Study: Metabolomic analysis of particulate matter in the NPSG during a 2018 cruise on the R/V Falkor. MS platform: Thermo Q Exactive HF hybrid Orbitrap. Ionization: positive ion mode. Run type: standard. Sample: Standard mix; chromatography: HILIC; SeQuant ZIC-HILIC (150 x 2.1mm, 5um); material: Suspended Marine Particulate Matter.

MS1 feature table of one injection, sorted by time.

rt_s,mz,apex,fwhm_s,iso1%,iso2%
400,332.064,5.9e4,9,-,-
400,143.070,5.4e4,23,-,-
401,138.102,4.8e4,9,-,-
402,105.074,6.5e4,81,-,-
402,338.145,4.5e4,7,-,-
402,225.149,4.2e4,8,-,-
402,223.133,8.3e4,24,-,-
402,129.066,8.2e4,108,-,-
402,306.155,7.8e4,88,-,-
402,112.084,6.3e4,7,-,-
403,133.099,2.9e5,16,-,-
403,180.102,1.7e5,19,-,-
403,188.092,6.3e4,5,-,-
403,108.056,6.0e4,13,-,-
404,87.094,1.3e5,17,-,-
404,232.118,6.1e4,24,-,-
404,261.133,5.1e4,19,-,-
404,88.040,5.0e4,9,-,-
405,203.092,5.7e4,24,-,-
406,177.127,5.6e4,31,-,-
406,187.144,5.6e4,55,-,-
407,139.075,2.7e5,161,-,-
407,165.063,7.6e4,12,-,-
407,114.066,6.0e4,6,-,-
407,143.030,4.8e4,4,-,-
408,318.155,5.5e4,25,-,-
408,334.222,4.7e4,8,-,-
408,96.081,4.4e4,10,-,-
409,270.091,2.8e5,15,-,-
409,294.191,5.1e4,11,-,-
409,239.164,4.3e4,7,-,-
410,110.035,5.5e4,13,-,-
410,153.102,4.9e4,21,-,-
410,216.123,4.9e4,14,-,-
410,137.027,4.9e4,7,-,-
410,316.176,4.3e4,5,-,-
410,136.076,4.1e4,6,-,-
411,373.110,1.7e5,17,-,-
411,118.123,6.2e4,22,-,-
411,179.143,5.7e4,14,-,-
411,193.021,5.5e4,14,-,-
411,299.149,5.1e4,31,-,-
411,85.065,4.9e4,30,-,-
411,226.108,4.8e4,27,-,-
411,280.176,4.6e4,19,-,-
411,418.243,4.4e4,5,-,-
412,138.043,1.8e5,18,-,-
412,158.154,9.8e4,64,-,-
412,313.044,7.4e4,60,-,-
412,245.139,5.4e4,14,-,-
412,73.077,5.3e4,27,-,-
412,138.103,5.0e4,13,-,-
413,330.141,1.7e5,18,-,-
413,327.141,7.8e4,23,-,-
413,410.238,4.9e4,22,-,-
413,196.097,4.9e4,12,-,-
413,165.063,7.1e4,15,-,-
413,338.217,5.3e4,9,-,-
413,227.212,4.6e4,8,-,-
414,245.121,6.3e4,16,-,-
414,222.149,4.9e4,5,-,-
414,251.128,4.7e4,23,-,-
415,164.057,2.9e5,12,-,-
415,184.097,4.1e4,12,-,-
416,139.143,1.6e5,19,-,-
416,324.165,4.7e4,6,-,-
416,97.040,4.5e4,15,-,-
417,93.138,5.8e4,10,-,-
417,111.039,4.4e4,7,-,-
417,244.191,4.3e4,5,-,-
417,179.054,4.2e4,12,-,-
418,119.086,1.2e5,52,-,-
418,222.134,6.4e4,15,-,-
418,83.536,4.7e4,13,-,-
418,98.069,4.4e4,13,-,-
419,161.100,5.9e4,10,-,-
420,107.072,5.2e4,9,-,-
422,133.032,1.1e5,15,-,-
423,319.071,1.0e5,17,-,-
423,270.083,7.0e4,22,-,-
423,172.133,6.3e4,52,-,-
423,315.181,5.4e4,7,-,-
423,130.967,4.9e4,13,-,-
423,130.050,2.1e5,20,-,-
423,136.051,1.7e5,17,-,-
423,278.044,1.6e5,15,-,-
424,72.081,1.3e5,16,-,-
424,254.087,5.1e4,8,-,-
424,105.066,4.1e4,10,-,-
425,163.112,5.1e4,16,-,-
425,147.117,4.6e4,5,-,-
426,211.075,3.0e5,23,-,-
426,188.059,5.1e4,13,-,-
426,178.123,4.4e4,5,-,-
426,100.040,4.3e4,7,-,-
427,191.067,5.8e4,15,-,-
428,175.079,1.1e5,17,-,-
428,183.160,5.8e4,5,-,-
428,234.072,5.6e4,22,-,-
428,314.021,4.8e4,6,-,-
429,186.061,3.0e5,23,-,-
429,205.090,1.8e5,27,-,-
429,124.038,1.5e5,43,-,-
429,251.055,1.4e5,20,-,-
429,231.071,1.1e5,15,-,-
429,208.043,1.1e5,24,-,-
429,198.087,6.3e4,15,-,-
429,98.069,6.1e4,6,-,-
429,225.055,5.5e4,5,-,-
429,108.081,5.0e4,15,-,-
429,203.021,4.5e4,5,-,-
430,190.002,5.9e4,14,-,-
430,145.035,4.8e4,7,-,-
430,266.160,4.6e4,8,-,-
430,127.050,4.4e4,17,-,-
430,410.239,4.1e4,6,-,-
431,241.107,6.1e4,48,-,-
431,93.041,5.3e4,29,-,-
431,188.092,4.1e4,6,-,-
432,210.078,1.9e5,22,-,-
432,250.058,1.2e5,18,-,-
432,138.103,6.0e4,7,-,-
432,116.002,4.5e4,7,-,-
432,167.154,4.3e4,6,-,-
432,170.048,1.9e5,23,-,-
432,316.100,1.3e5,25,-,-
432,188.071,1.0e5,17,-,-
432,161.092,9.3e4,24,-,-
432,355.172,8.5e4,32,-,-
432,354.051,7.8e4,79,-,-
432,70.066,6.6e4,28,-,-
432,88.040,6.4e4,38,-,-
432,202.108,5.7e4,18,-,-
432,270.031,5.3e4,18,-,-
432,127.024,5.2e4,14,-,-
432,232.118,4.6e4,9,-,-
433,125.045,2.3e5,51,-,-
433,188.038,1.1e5,14,-,-
433,225.079,1.1e5,15,-,-
433,205.097,8.3e4,17,-,-
433,261.133,5.5e4,16,-,-
433,246.134,5.5e4,45,-,-
433,222.149,4.7e4,13,-,-
433,96.081,4.6e4,24,-,-
434,354.939,4.8e4,15,-,-
434,277.199,4.8e4,18,-,-
434,173.081,4.5e4,14,-,-
435,141.031,1.7e5,19,-,-
435,153.102,5.7e4,19,-,-
435,115.060,4.5e4,6,-,-
436,357.114,1.2e5,14,-,-
436,117.055,8.3e4,25,-,-
436,126.078,6.9e4,34,-,-
436,294.155,5.9e4,8,-,-
436,420.259,5.1e4,37,-,-
436,178.123,5.1e4,6,-,-
436,280.176,4.5e4,7,-,-
437,135.067,6.3e4,42,-,-
438,186.113,2.4e5,23,-,-
438,194.085,1.8e5,101,-,-
438,308.134,1.2e5,22,-,-
438,245.139,5.3e4,24,-,-
438,341.196,4.7e4,12,-,-
438,352.980,4.6e4,4,-,-
438,275.149,4.5e4,7,-,-
438,130.967,4.5e4,10,-,-
438,96.056,4.1e4,6,-,-
439,113.048,1.8e5,15,-,-
439,348.115,1.8e5,16,-,-
439,266.075,1.6e5,15,-,-
439,307.089,1.3e5,14,-,-
439,225.072,8.0e4,29,-,-
439,111.067,7.6e4,296,-,-
439,245.090,7.3e4,12,-,-
439,220.118,7.1e4,36,-,-
440,144.066,3.0e5,24,-,-
440,145.086,2.6e5,17,-,-
440,494.073,8.7e4,17,-,-
440,187.080,8.6e4,26,-,-
440,83.536,5.3e4,14,-,-
440,111.039,4.7e4,6,-,-
440,105.066,4.3e4,8,-,-
441,227.303,4.9e4,7,-,-
442,140.071,4.4e4,7,-,-
442,196.133,4.2e4,5,-,-
443,126.055,1.2e5,30,-,-
443,206.078,7.0e4,28,-,-
443,136.076,4.8e4,6,-,-
443,158.027,7.1e4,46,-,-
443,133.101,5.7e4,43,-,-
443,145.979,4.8e4,10,-,-
443,318.155,4.4e4,9,-,-
443,112.084,4.3e4,6,-,-
444,395.142,1.3e5,9,-,-
444,108.056,4.7e4,6,-,-
444,231.983,4.5e4,7,-,-
445,398.140,5.4e4,6,-,-
445,183.160,4.4e4,12,-,-
446,147.115,1.6e5,15,-,-
446,98.060,1.2e5,80,-,-
446,292.139,8.3e4,45,-,-
446,115.557,7.1e4,56,-,-
446,198.113,6.8e4,21,-,-
446,318.112,6.1e4,12,-,-
446,151.148,5.9e4,14,-,-
446,374.217,4.5e4,6,-,-
447,60.082,6.6e4,16,-,-
447,182.024,4.7e4,8,-,-
448,86.097,7.6e4,22,-,-
448,177.058,6.9e4,13,-,-
448,154.050,4.9e4,9,-,-
448,199.006,4.8e4,5,-,-
449,256.079,1.6e5,14,-,-
449,135.030,1.3e5,13,-,-
449,153.041,7.0e4,5,-,-
449,97.048,6.8e4,17,-,-
450,174.039,2.6e5,14,-,-
450,153.054,2.5e5,21,-,-
450,273.133,6.6e4,23,-,-
450,302.196,5.8e4,10,-,-
450,346.223,5.6e4,7,-,-
450,222.149,5.3e4,6,-,-
450,138.103,5.2e4,8,-,-
450,177.036,5.0e4,7,-,-
450,137.060,4.4e4,11,-,-
451,274.274,6.0e4,46,-,-
451,120.064,5.4e4,9,-,-
451,232.118,4.5e4,5,-,-
452,174.113,1.9e5,34,-,-
452,154.057,6.2e4,10,-,-
453,176.092,1.5e5,15,-,-
453,229.107,6.1e4,48,-,-
453,294.155,5.2e4,13,-,-
453,221.084,1.1e5,13,-,-
453,181.127,7.7e4,18,-,-
453,78.034,7.7e4,16,-,-
453,106.029,6.9e4,20,-,-
453,230.059,5.8e4,15,-,-
453,202.108,5.6e4,13,-,-
453,313.143,5.4e4,7,-,-
453,115.059,5.3e4,5,-,-
453,161.056,5.1e4,9,-,-
453,149.060,4.6e4,6,-,-
454,104.107,8.8e4,22,-,-
454,135.117,7.0e4,56,-,-
454,280.176,5.3e4,5,-,-
454,406.243,4.2e4,20,-,-
455,165.064,9.9e4,35,-,-
455,88.051,5.6e4,13,-,-
455,83.018,5.4e4,21,-,-
456,241.030,9.5e4,11,-,-
456,199.006,6.4e4,6,-,-
457,145.050,5.8e4,14,-,-
458,108.056,6.7e4,7,-,-
459,438.998,5.9e4,7,-,-
459,185.077,4.5e4,8,-,-
460,202.038,9.4e4,16,-,-
460,120.689,8.0e4,13,-,-
460,121.376,7.5e4,10,-,-
460,105.045,6.7e4,23,-,-
460,234.918,6.4e4,5,-,-
461,125.082,2.1e5,85,-,-
461,442.869,8.2e4,26,-,-
461,197.995,5.9e4,26,-,-
462,94.066,2.8e5,4,-,-
462,140.082,2.8e5,4,-,-
462,144.102,2.2e5,5,-,-
462,272.970,2.1e5,8,-,-
462,163.033,2.1e5,4,-,-
462,110.060,2.0e5,6,-,-
462,113.071,1.8e5,6,-,-
462,244.079,1.8e5,4,-,-
462,151.098,1.6e5,5,-,-
462,225.207,1.4e5,8,-,-
462,103.087,1.4e5,5,-,-
462,413.987,1.2e5,28,-,-
462,397.972,1.1e5,111,-,-
462,168.102,1.1e5,35,-,-
462,396.037,1.0e5,36,-,-
462,138.066,1.0e5,16,-,-
462,239.985,1.0e5,42,-,-
462,267.159,9.8e4,6,-,-
462,285.170,9.0e4,70,-,-
462,172.097,8.8e4,129,-,-
462,354.051,8.7e4,6,-,-
462,336.326,8.7e4,67,-,-
462,140.071,8.7e4,10,-,-
462,137.071,8.4e4,14,-,-
462,247.167,8.1e4,20,-,-
462,242.139,8.1e4,16,-,-
462,370.963,7.5e4,13,-,-
462,315.180,7.5e4,19,-,-
462,139.123,7.4e4,14,-,-
462,346.222,7.4e4,8,-,-
462,232.155,7.2e4,21,-,-
462,163.076,6.9e4,15,-,-
462,177.127,6.8e4,29,-,-
462,274.274,6.8e4,41,-,-
462,142.086,6.8e4,13,-,-
462,183.160,6.6e4,8,-,-
462,139.098,6.6e4,6,-,-
462,100.040,6.5e4,7,-,-
462,153.102,6.2e4,5,-,-
462,299.149,6.0e4,5,-,-
463,62.019,1.1e5,15,-,-
463,115.557,9.3e4,64,-,-
463,106.009,7.8e4,9,-,-
463,103.022,6.9e4,12,-,-
464,61.011,1.2e5,13,-,-
464,160.247,6.8e4,15,-,-
465,123.085,6.3e4,18,-,-
465,160.204,5.3e4,12,-,-
466,160.621,1.3e5,12,-,-
466,250.093,6.0e4,30,-,-
466,123.393,5.4e4,14,-,-
466,74.531,4.2e4,9,-,-
467,167.054,2.2e5,11,-,-
467,159.575,1.4e5,15,-,-
467,207.073,1.3e5,40,-,-
467,227.303,9.5e4,32,-,-
467,243.073,8.6e4,15,-,-
467,83.536,8.3e4,68,-,-
467,223.133,8.3e4,48,-,-
467,129.066,6.5e4,4,-,-
467,88.040,6.1e4,17,-,-
468,237.987,2.1e5,45,-,-
468,218.150,1.8e5,12,-,-
468,221.023,9.7e4,24,-,-
468,151.123,9.7e4,63,-,-
468,275.091,8.7e4,53,-,-
468,97.040,8.7e4,36,-,-
468,241.103,8.6e4,8,-,-
468,172.181,7.1e4,67,-,-
468,150.091,6.9e4,104,-,-
468,198.009,6.8e4,8,-,-
468,290.196,6.7e4,22,-,-
468,90.055,6.4e4,106,-,-
468,206.077,6.1e4,14,-,-
468,450.269,6.0e4,12,-,-
468,133.101,5.9e4,4,-,-
468,420.259,5.5e4,4,-,-
468,74.033,4.9e4,6,-,-
468,157.980,4.7e4,13,-,-
469,197.154,7.9e4,17,-,-
469,170.089,7.8e4,11,-,-
469,223.987,6.5e4,29,-,-
469,226.108,6.3e4,11,-,-
469,118.123,6.3e4,53,-,-
469,159.947,5.8e4,12,-,-
469,277.199,5.4e4,5,-,-
469,240.142,4.8e4,12,-,-
469,225.072,4.3e4,5,-,-
470,190.144,1.9e5,15,-,-
470,389.031,1.8e5,25,-,-
470,238.988,9.3e4,42,-,-
470,156.102,9.0e4,29,-,-
470,152.107,6.9e4,85,-,-
470,108.081,5.8e4,20,-,-
470,210.112,5.8e4,16,-,-
470,138.628,5.4e4,6,-,-
470,283.154,5.2e4,22,-,-
470,139.474,4.2e4,8,-,-
471,98.072,1.7e5,45,-,-
471,162.104,1.6e5,12,-,-
471,220.118,6.5e4,13,-,-
471,179.997,6.2e4,24,-,-
471,85.077,4.9e4,7,-,-
472,501.914,5.4e4,10,-,-
472,222.149,5.1e4,8,-,-
472,183.032,5.1e4,14,-,-
472,130.098,5.7e4,26,-,-
472,346.222,4.8e4,6,-,-
474,191.074,1.5e5,16,-,-
474,129.091,6.5e4,75,-,-
474,202.180,6.5e4,29,-,-
474,439.995,6.3e4,39,-,-
474,150.077,6.1e4,45,-,-
474,130.967,5.6e4,20,-,-
475,213.099,2.0e5,144,-,-
475,165.064,1.3e5,6,-,-
475,252.144,8.2e4,11,-,-
475,150.103,6.0e4,12,-,-
475,278.211,5.8e4,52,-,-
475,299.149,5.2e4,18,-,-
475,303.155,4.9e4,15,-,-
475,91.543,4.7e4,6,-,-
475,202.108,4.2e4,9,-,-
476,176.128,1.1e5,20,-,-
476,169.061,1.0e5,17,-,-
476,179.997,6.6e4,42,-,-
476,169.050,6.1e4,44,-,-
476,167.093,5.7e4,36,-,-
476,320.170,5.4e4,35,-,-
476,222.134,5.3e4,15,-,-
476,147.113,4.5e4,11,-,-
477,138.103,6.2e4,18,-,-
477,229.107,5.2e4,12,-,-
477,222.108,5.2e4,7,-,-
477,436.254,4.5e4,8,-,-
478,310.310,9.2e4,120,-,-
